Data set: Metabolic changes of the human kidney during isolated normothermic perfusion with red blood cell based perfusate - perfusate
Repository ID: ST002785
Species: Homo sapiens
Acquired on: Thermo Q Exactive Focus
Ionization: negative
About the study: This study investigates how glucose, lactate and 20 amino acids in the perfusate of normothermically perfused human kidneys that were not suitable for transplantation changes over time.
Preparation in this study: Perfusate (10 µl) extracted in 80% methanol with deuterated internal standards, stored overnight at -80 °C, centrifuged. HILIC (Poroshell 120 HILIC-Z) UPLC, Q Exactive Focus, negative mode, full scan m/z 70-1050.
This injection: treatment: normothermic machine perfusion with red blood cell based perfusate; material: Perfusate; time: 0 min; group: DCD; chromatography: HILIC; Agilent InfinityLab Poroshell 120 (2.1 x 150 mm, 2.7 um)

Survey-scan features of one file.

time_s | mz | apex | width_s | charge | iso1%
658 | 697.007 | 2.9e5 | 10 | 1 | 46
660 | 348.999 | 7.9e6 | 10 | 1 | 10
661 | 133.014 | 3.0e5 | 10 | - | -
661 | 351.997 | 3.7e5 | 11 | - | -
661 | 350.995 | 7.2e5 | 11 | - | -
662 | 157.091 | 5.6e6 | 11 | - | -
662 | 172.998 | 3.0e6 | 8 | - | -
662 | 173.995 | 1.1e6 | 11 | 1 | 2
662 | 174.937 | 2.9e5 | 7 | - | -
662 | 156.085 | 6.0e5 | 11 | - | -
663 | 347.002 | 1.6e7 | 11 | - | -
664 | 172.998 | 2.6e6 | 2 | - | -
665 | 391.008 | 5.5e5 | 17 | 1 | 19
666 | 96.960 | 1.2e6 | 13 | - | -
667 | 215.067 | 1.2e6 | 11 | 1 | 8
667 | 464.991 | 3.6e5 | 15 | 1 | 12
668 | 117.019 | 5.6e5 | 14 | - | -
670 | 313.052 | 2.7e6 | 6 | 1 | 17
671 | 174.898 | 1.3e6 | 22 | - | -
671 | 87.009 | 9.9e5 | 39 | - | -
671 | 156.022 | 7.0e5 | 6 | 2 | 14
671 | 172.901 | 1.3e6 | 14 | - | -
671 | 133.050 | 5.1e5 | 121 | - | -
673 | 292.086 | 4.5e6 | 15 | 1 | 15
674 | 164.011 | 2.0e7 | 12 | 2 | 11
674 | 120.038 | 9.0e5 | 283 | - | -
674 | 333.022 | 8.9e5 | 11 | 1 | 11
674 | 329.030 | 4.7e7 | 11 | 1 | 11
674 | 291.083 | 4.1e7 | 15 | - | -
674 | 389.050 | 2.2e6 | 15 | 1 | 12
674 | 351.011 | 6.4e5 | 11 | - | -
674 | 145.050 | 5.5e5 | 10 | 1 | 6
674 | 329.531 | 5.1e5 | 9 | - | -
674 | 659.066 | 5.0e5 | 9 | 1 | 22
675 | 616.115 | 6.0e5 | 12 | 1 | 27
675 | 128.951 | 4.4e5 | 13 | - | -
675 | 166.008 | 4.4e5 | 11 | - | -
675 | 307.554 | 3.5e5 | 11 | - | -
675 | 165.014 | 3.1e5 | 12 | 2 | 12
676 | 112.985 | 4.8e5 | 206 | - | -
682 | 270.062 | 4.5e5 | 12 | 1 | 11
683 | 288.072 | 2.0e7 | 12 | 1 | 12
683 | 99.006 | 3.0e5 | 82 | - | -
684 | 347.101 | 1.5e6 | 77 | - | -
686 | 166.983 | 8.3e5 | 127 | - | -
686 | 94.980 | 1.6e6 | 67 | - | -
687 | 346.099 | 1.1e7 | 84 | - | -
687 | 286.078 | 4.5e6 | 63 | 1 | 7
688 | 348.095 | 7.2e5 | 78 | - | -
688 | 196.976 | 3.2e5 | 11 | - | -
691 | 289.104 | 4.8e6 | 10 | 1 | 11
691 | 177.040 | 2.9e5 | 22 | - | -
691 | 387.081 | 4.1e5 | 7 | - | -
692 | 227.005 | 4.1e5 | 114 | - | -
692 | 389.060 | 3.5e5 | 7 | 1 | 15
694 | 166.054 | 2.5e6 | 76 | - | -
694 | 194.906 | 1.3e6 | 11 | - | -
694 | 366.044 | 7.6e5 | 10 | 1 | 11
694 | 175.061 | 7.1e5 | 13 | 1 | 8
694 | 174.947 | 6.3e5 | 7 | - | -
694 | 194.946 | 5.2e5 | 6 | - | -
694 | 78.959 | 5.0e5 | 7 | - | -
695 | 196.895 | 9.2e5 | 6 | - | -
695 | 180.900 | 5.9e5 | 5 | - | -
695 | 96.969 | 6.5e6 | 13 | - | -
696 | 234.923 | 3.2e5 | 3 | - | -
696 | 78.959 | 5.2e5 | 1 | - | -
698 | 174.892 | 3.5e5 | 3 | - | -
699 | 175.019 | 6.4e5 | 1 | - | -
699 | 78.958 | 7.7e5 | 2 | - | -
699 | 235.973 | 3.0e5 | 7 | - | -
700 | 272.933 | 2.7e6 | 12 | - | -
700 | 272.924 | 7.3e5 | 26 | - | -
700 | 174.893 | 1.7e6 | 4 | - | -
700 | 88.988 | 2.4e6 | 15 | 1 | 3
701 | 73.029 | 8.4e5 | 4 | - | -
701 | 291.895 | 7.1e5 | 22 | - | -
701 | 291.083 | 6.5e5 | 11 | - | -
701 | 465.068 | 4.7e5 | 5 | - | -
701 | 448.897 | 1.3e6 | 10 | - | -
701 | 174.899 | 3.1e5 | 4 | - | -
702 | 256.947 | 3.2e5 | 8 | - | -
703 | 406.840 | 1.1e6 | 12 | - | -
703 | 156.893 | 3.5e5 | 8 | - | -
703 | 78.958 | 2.6e6 | 4 | - | -
703 | 73.029 | 7.2e5 | 3 | - | -
703 | 819.370 | 6.7e5 | 9 | - | -
703 | 464.036 | 6.2e5 | 23 | - | -
703 | 408.835 | 3.8e5 | 15 | - | -
704 | 176.960 | 1.1e7 | 19 | - | -
704 | 158.950 | 1.5e6 | 20 | - | -
704 | 638.005 | 1.3e6 | 20 | 1 | 24
704 | 548.866 | 8.9e5 | 19 | - | -
704 | 726.791 | 7.5e5 | 16 | - | -
704 | 374.866 | 4.4e5 | 17 | - | -
704 | 995.328 | 3.3e5 | 3 | - | -
704 | 878.805 | 1.6e6 | 11 | 1 | 14
704 | 290.897 | 1.0e6 | 21 | - | -
704 | 185.941 | 3.2e5 | 9 | - | -
704 | 703.347 | 3.2e5 | 9 | - | -
704 | 526.884 | 4.4e7 | 13 | - | -
704 | 78.958 | 2.3e6 | 5 | - | -
704 | 203.415 | 9.0e5 | 13 | - | -
704 | 407.837 | 9.0e5 | 14 | - | -
704 | 202.916 | 7.1e5 | 13 | - | -
704 | 550.829 | 6.1e5 | 14 | - | -
704 | 463.043 | 5.7e5 | 24 | - | -
705 | 174.956 | 9.4e8 | 20 | - | -
705 | 350.920 | 3.2e8 | 16 | 1 | 2
705 | 156.946 | 1.5e8 | 20 | - | -
705 | 78.959 | 1.5e6 | 2 | - | -
705 | 358.905 | 5.7e5 | 16 | - | -
705 | 460.860 | 4.6e5 | 11 | - | -
705 | 583.801 | 4.4e5 | 10 | 1 | 39
705 | 759.934 | 3.0e5 | 13 | - | -
705 | 702.845 | 5.9e6 | 12 | 1 | 9
705 | 790.826 | 1.7e6 | 10 | 1 | 18
705 | 200.953 | 7.3e5 | 20 | - | -
705 | 203.914 | 4.1e5 | 13 | - | -
705 | 256.938 | 1.2e6 | 13 | - | -
705 | 907.349 | 4.8e5 | 10 | - | -
705 | 138.935 | 4.4e5 | 15 | - | -
706 | 966.785 | 5.4e5 | 7 | - | -
706 | 366.982 | 4.9e5 | 18 | - | -
706 | 799.338 | 4.1e5 | 7 | - | -
706 | 111.008 | 4.1e5 | 11 | - | -
706 | 643.410 | 3.2e5 | 6 | - | -
706 | 191.019 | 1.8e7 | 18 | - | -
706 | 78.958 | 2.5e6 | 1 | - | -
706 | 528.888 | 1.6e6 | 13 | - | -
706 | 157.949 | 1.5e6 | 20 | - | -
706 | 614.865 | 9.7e5 | 11 | - | -
706 | 887.319 | 5.0e5 | 9 | - | -
706 | 80.974 | 2.3e6 | 21 | - | -
706 | 527.887 | 1.7e6 | 13 | - | -
706 | 731.390 | 6.3e5 | 11 | - | -
706 | 432.903 | 5.3e5 | 7 | - | -
706 | 351.092 | 4.9e5 | 8 | - | -
706 | 791.327 | 3.0e5 | 5 | - | -
707 | 175.959 | 1.1e7 | 20 | - | -
707 | 175.018 | 2.1e6 | 17 | - | -
707 | 450.874 | 4.3e5 | 4 | - | -
707 | 192.023 | 1.2e6 | 17 | - | -
707 | 350.739 | 4.5e5 | 10 | - | -
707 | 76.979 | 2.9e5 | 3 | - | -
707 | 292.892 | 4.3e5 | 15 | - | -
707 | 275.881 | 3.7e5 | 32 | - | -
707 | 156.893 | 3.7e5 | 10 | - | -
708 | 582.803 | 3.0e5 | 11 | - | -
709 | 462.042 | 3.7e6 | 27 | - | -
709 | 175.016 | 1.7e6 | 7 | - | -
709 | 350.745 | 4.8e5 | 7 | - | -
709 | 76.979 | 3.0e5 | 9 | - | -
709 | 252.933 | 7.4e5 | 20 | - | -
709 | 975.297 | 3.5e5 | 5 | - | -
709 | 392.876 | 2.7e6 | 23 | - | -
709 | 78.959 | 2.2e6 | 3 | - | -
709 | 372.901 | 1.7e6 | 24 | - | -
709 | 284.896 | 5.7e5 | 19 | - | -
709 | 174.907 | 4.2e5 | 12 | - | -
710 | 156.999 | 3.3e5 | 6 | - | -
710 | 78.958 | 2.2e6 | 4 | - | -
710 | 372.878 | 4.7e5 | 12 | - | -
711 | 583.974 | 9.3e5 | 19 | - | -
711 | 193.023 | 3.1e5 | 15 | - | -
711 | 444.031 | 1.5e6 | 21 | 1 | 16
711 | 403.832 | 3.0e5 | 14 | - | -
712 | 78.958 | 1.9e6 | 5 | - | -
712 | 175.021 | 5.5e5 | 6 | - | -
712 | 175.006 | 3.5e5 | 6 | - | -
713 | 234.923 | 1.8e6 | 20 | - | -
714 | 78.958 | 1.6e6 | 5 | - | -
716 | 274.881 | 3.0e6 | 35 | - | -
717 | 332.909 | 4.1e5 | 16 | - | -
718 | 120.038 | 7.8e5 | 5 | - | -
720 | 174.895 | 1.0e6 | 4 | - | -
721 | 174.893 | 8.7e5 | 7 | - | -
721 | 78.958 | 1.1e6 | 2 | - | -
723 | 120.038 | 8.5e5 | 23 | - | -
724 | 78.958 | 9.5e5 | 5 | - | -
726 | 564.840 | 1.8e6 | 15 | 1 | 6
726 | 305.875 | 4.6e5 | 14 | 2 | 32
727 | 78.958 | 7.6e5 | 4 | - | -
730 | 388.876 | 7.2e6 | 17 | - | -
730 | 78.958 | 7.7e5 | 11 | - | -
730 | 390.873 | 4.4e5 | 16 | - | -
730 | 174.894 | 6.9e5 | 3 | - | -
730 | 73.029 | 7.9e5 | 25 | - | -
731 | 602.795 | 4.5e5 | 14 | - | -
732 | 308.900 | 1.0e6 | 15 | - | -
732 | 212.912 | 2.1e7 | 17 | - | -
732 | 426.832 | 1.7e6 | 13 | - | -
732 | 464.788 | 3.4e5 | 12 | - | -
732 | 192.957 | 2.9e5 | 16 | - | -
733 | 174.894 | 6.1e5 | 8 | - | -
734 | 272.933 | 3.8e6 | 18 | - | -
734 | 214.910 | 1.5e6 | 17 | - | -
734 | 175.020 | 4.9e5 | 5 | - | -
734 | 88.988 | 4.9e5 | 9 | - | -
735 | 158.989 | 2.6e6 | 19 | 1 | 5
735 | 310.889 | 3.1e6 | 14 | - | -
735 | 312.887 | 4.1e5 | 15 | - | -
735 | 499.998 | 4.0e5 | 16 | - | -
736 | 156.990 | 3.6e7 | 19 | - | -
736 | 158.970 | 9.1e5 | 15 | - | -
736 | 444.076 | 5.0e5 | 17 | - | -
736 | 254.967 | 4.6e5 | 14 | 1 | 8
736 | 114.980 | 3.5e5 | 16 | - | -
736 | 73.029 | 8.0e5 | 18 | 1 | 5
737 | 157.994 | 1.5e6 | 18 | - | -
737 | 137.996 | 8.7e5 | 17 | - | -
737 | 142.975 | 4.6e5 | 17 | - | -
738 | 78.958 | 6.0e5 | 9 | - | -
738 | 175.018 | 5.2e5 | 6 | - | -
738 | 80.974 | 5.1e5 | 5 | - | -
739 | 129.019 | 3.1e5 | 23 | - | -
740 | 586.822 | 2.9e5 | 5 | - | -
740 | 291.083 | 1.3e6 | 4 | 1 | 11
740 | 448.814 | 4.2e5 | 6 | - | -
740 | 548.866 | 3.6e5 | 7 | - | -
741 | 165.019 | 1.9e6 | 10 | 1 | 9
741 | 121.029 | 4.3e5 | 20 | - | -
742 | 294.915 | 5.5e6 | 8 | 1 | 4
742 | 410.858 | 1.8e6 | 7 | - | -
742 | 175.060 | 8.6e5 | 5 | 1 | 6
742 | 133.014 | 4.4e5 | 6 | - | -
742 | 147.030 | 3.6e5 | 7 | - | -
742 | 392.892 | 3.4e5 | 6 | - | -
742 | 432.840 | 9.3e5 | 8 | - | -
742 | 78.958 | 5.9e5 | 4 | - | -
742 | 174.896 | 3.7e5 | 9 | - | -
743 | 372.902 | 5.6e6 | 16 | - | -
743 | 196.983 | 7.1e5 | 10 | - | -
743 | 238.994 | 1.8e6 | 10 | 1 | 7
744 | 316.897 | 8.2e5 | 9 | - | -
744 | 292.926 | 6.2e5 | 50 | - | -
744 | 484.024 | 3.9e5 | 50 | - | -
744 | 78.958 | 6.0e5 | 2 | - | -
744 | 197.942 | 5.5e5 | 34 | - | -
745 | 376.918 | 1.0e6 | 10 | - | -
745 | 278.986 | 7.8e5 | 10 | - | -
745 | 398.900 | 4.1e5 | 9 | - | -
745 | 514.843 | 3.5e5 | 8 | - | -
745 | 262.955 | 7.2e5 | 9 | 1 | 8
746 | 78.958 | 4.4e5 | 6 | - | -
746 | 141.061 | 5.4e5 | 6 | - | -
746 | 344.958 | 3.6e5 | 9 | - | -
747 | 360.988 | 4.7e5 | 11 | 1 | 11
747 | 458.921 | 4.6e5 | 9 | - | -
747 | 196.938 | 4.7e7 | 36 | - | -
747 | 256.959 | 9.6e6 | 36 | - | -
747 | 394.884 | 3.8e6 | 30 | - | -
747 | 320.996 | 1.3e6 | 11 | 1 | 12
747 | 403.000 | 5.0e5 | 12 | - | -
749 | 257.963 | 3.8e5 | 34 | - | -
749 | 198.942 | 5.5e5 | 36 | - | -
749 | 78.958 | 4.7e5 | 5 | - | -
750 | 416.866 | 2.7e6 | 25 | - | -
750 | 279.945 | 8.7e5 | 26 | - | -
750 | 141.063 | 7.4e5 | 3 | - | -
750 | 280.945 | 4.0e5 | 24 | - | -
751 | 140.971 | 7.3e5 | 4 | - | -
752 | 307.027 | 3.3e5 | 12 | - | -
752 | 438.848 | 3.2e5 | 21 | - | -
752 | 442.947 | 2.7e6 | 17 | - | -
752 | 464.929 | 1.6e6 | 16 | - | -
752 | 428.102 | 1.3e6 | 33 | - | -
752 | 580.872 | 4.6e5 | 16 | - | -
752 | 361.947 | 4.5e5 | 18 | - | -
753 | 278.941 | 2.5e7 | 27 | - | -
753 | 141.061 | 9.4e5 | 6 | - | -
753 | 520.851 | 3.8e5 | 17 | - | -
753 | 346.018 | 3.2e5 | 15 | 1 | 28
754 | 387.025 | 4.9e6 | 14 | - | -
754 | 382.926 | 2.2e6 | 18 | 1 | 7
754 | 498.869 | 1.2e6 | 20 | - | -
754 | 101.981 | 5.0e5 | 17 | - | -
754 | 264.926 | 4.1e5 | 26 | - | -
754 | 155.032 | 3.8e5 | 24 | - | -
754 | 291.007 | 3.8e5 | 18 | - | -
754 | 628.934 | 3.5e5 | 12 | 1 | 18
754 | 532.087 | 3.5e5 | 17 | 1 | 27
754 | 360.944 | 7.3e6 | 19 | - | -
754 | 410.987 | 1.4e6 | 15 | - | -
754 | 524.950 | 8.0e5 | 14 | - | -
754 | 368.976 | 6.7e5 | 17 | - | -
754 | 492.990 | 5.2e5 | 13 | 1 | 17
754 | 450.979 | 3.4e5 | 15 | - | -
754 | 574.993 | 3.2e5 | 13 | - | -
754 | 486.911 | 2.9e5 | 15 | - | -
754 | 141.017 | 3.6e8 | 26 | - | -
754 | 223.020 | 4.0e7 | 21 | 1 | 7
754 | 305.022 | 1.8e7 | 17 | 1 | 9
754 | 99.006 | 1.0e7 | 34 | 1 | 2
754 | 127.001 | 3.9e6 | 26 | - | -
754 | 143.021 | 3.1e6 | 26 | - | -
754 | 142.996 | 2.4e6 | 32 | - | -
754 | 328.984 | 2.2e6 | 18 | 1 | 8
754 | 194.905 | 1.3e6 | 20 | - | -
754 | 172.958 | 1.1e6 | 12 | - | -
754 | 73.029 | 7.6e5 | 10 | - | -
755 | 122.022 | 2.0e6 | 28 | - | -
755 | 469.029 | 1.2e6 | 14 | 1 | 16
755 | 388.029 | 5.9e5 | 14 | 1 | 23
755 | 264.015 | 4.9e5 | 18 | - | -
755 | 551.031 | 3.1e5 | 13 | 1 | 27
755 | 300.923 | 3.9e6 | 24 | - | -
755 | 116.928 | 3.4e6 | 16 | - | -
755 | 546.932 | 8.1e5 | 13 | 1 | 13
755 | 450.084 | 7.8e5 | 26 | 1 | 20
755 | 384.905 | 2.9e5 | 21 | - | -
755 | 142.020 | 1.6e7 | 26 | 1 | 1
755 | 78.958 | 4.0e5 | 9 | - | -
755 | 117.928 | 3.9e5 | 16 | - | -
756 | 181.009 | 1.6e7 | 26 | - | -
756 | 263.012 | 7.2e6 | 20 | - | -
756 | 345.015 | 3.6e6 | 17 | - | -
756 | 427.018 | 9.8e5 | 15 | - | -
756 | 209.004 | 6.1e5 | 20 | 1 | 7
756 | 404.908 | 4.9e5 | 18 | - | -
756 | 247.984 | 3.1e5 | 21 | - | -
756 | 151.026 | 3.0e5 | 31 | - | -
756 | 224.999 | 4.0e5 | 25 | - | -
756 | 602.853 | 3.0e5 | 16 | - | -
757 | 141.063 | 8.2e5 | 2 | - | -
757 | 246.981 | 4.6e6 | 23 | - | -
757 | 158.939 | 6.1e5 | 24 | - | -
757 | 352.945 | 3.3e5 | 20 | - | -
757 | 140.971 | 9.5e5 | 2 | - | -
757 | 182.012 | 6.7e5 | 25 | - | -
757 | 144.975 | 4.2e5 | 43 | - | -
758 | 141.061 | 8.6e5 | 2 | - | -
758 | 258.986 | 3.8e5 | 31 | - | -
759 | 140.973 | 7.3e5 | 1 | - | -
759 | 133.051 | 4.0e5 | 31 | - | -
760 | 302.902 | 3.3e5 | 31 | - | -
760 | 340.915 | 5.9e5 | 23 | - | -
760 | 286.973 | 9.8e5 | 22 | 1 | 8
760 | 140.973 | 6.3e5 | 5 | - | -
760 | 270.942 | 4.8e5 | 23 | - | -
761 | 78.958 | 3.9e5 | 11 | - | -
761 | 204.970 | 1.6e6 | 29 | - | -
763 | 218.920 | 4.1e5 | 37 | - | -
764 | 78.958 | 4.0e5 | 7 | - | -
764 | 368.081 | 1.2e6 | 38 | - | -
764 | 258.913 | 1.1e6 | 31 | - | -
766 | 146.966 | 9.1e5 | 29 | - | -
766 | 236.931 | 7.0e5 | 36 | - | -
768 | 162.960 | 4.5e5 | 22 | - | -
769 | 100.985 | 9.8e5 | 49 | - | -
769 | 176.983 | 9.7e5 | 39 | - | -
769 | 175.019 | 2.8e5 | 7 | - | -
770 | 78.958 | 3.8e5 | 2 | - | -
771 | 78.958 | 3.7e5 | 4 | - | -
772 | 140.973 | 3.7e5 | 6 | - | -
773 | 78.958 | 3.8e5 | 8 | - | -
773 | 140.970 | 3.0e5 | 1 | - | -
773 | 146.045 | 6.7e5 | 23 | 1 | 7
773 | 112.985 | 4.5e5 | 59 | - | -
776 | 121.029 | 4.5e5 | 43 | - | -
776 | 133.014 | 3.5e5 | 16 | - | -
776 | 147.030 | 3.4e5 | 17 | - | -
776 | 175.060 | 8.7e5 | 14 | - | -
777 | 165.019 | 2.1e6 | 35 | - | -
778 | 289.104 | 2.9e5 | 8 | 1 | 14
780 | 288.072 | 1.7e6 | 10 | 1 | 12
780 | 291.083 | 1.5e6 | 9 | 1 | 11
780 | 78.958 | 3.7e5 | 7 | - | -
781 | 191.019 | 9.9e6 | 23 | 1 | 6
781 | 78.958 | 3.5e5 | 4 | - | -
781 | 174.895 | 3.0e5 | 4 | - | -
784 | 78.958 | 3.3e5 | 4 | - | -
784 | 175.017 | 2.9e5 | 2 | - | -
785 | 78.958 | 3.4e5 | 4 | - | -
790 | 173.009 | 8.3e5 | 390 | - | -
790 | 78.958 | 3.5e5 | 3 | - | -
791 | 78.958 | 3.1e5 | 3 | - | -
795 | 174.893 | 2.9e5 | 5 | - | -
797 | 78.958 | 3.2e5 | 10 | - | -
799 | 462.042 | 9.2e5 | 244 | - | -
799 | 175.017 | 2.8e5 | 3 | - | -
799 | 350.920 | 8.1e6 | 177 | 1 | 3
809 | 121.031 | 4.8e5 | 100 | - | -
815 | 129.019 | 2.9e5 | 50 | - | -
819 | 287.081 | 2.8e5 | 75 | - | -
832 | 121.031 | 5.0e5 | 26 | - | -
839 | 121.031 | 4.7e5 | 5 | - | -
918 | 96.969 | 3.0e5 | 130 | - | -
941 | 392.876 | 3.8e5 | 323 | - | -
962 | 184.136 | 1.2e6 | 24 | 1 | 6
986 | 145.098 | 6.7e5 | 60 | 1 | 6
1018 | 119.035 | 2.0e7 | 801 | - | -
1066 | 121.031 | 6.4e5 | 395 | - | -
1076 | 120.038 | 9.5e5 | 501 | - | -
1098 | 275.882 | 3.1e5 | 352 | - | -
1110 | 112.985 | 7.2e5 | 537 | - | -
1114 | 227.005 | 1.2e6 | 357 | - | -
1115 | 274.882 | 3.0e6 | 354 | - | -
1115 | 166.983 | 2.2e6 | 429 | - | -
1115 | 156.001 | 4.4e5 | 528 | - | -
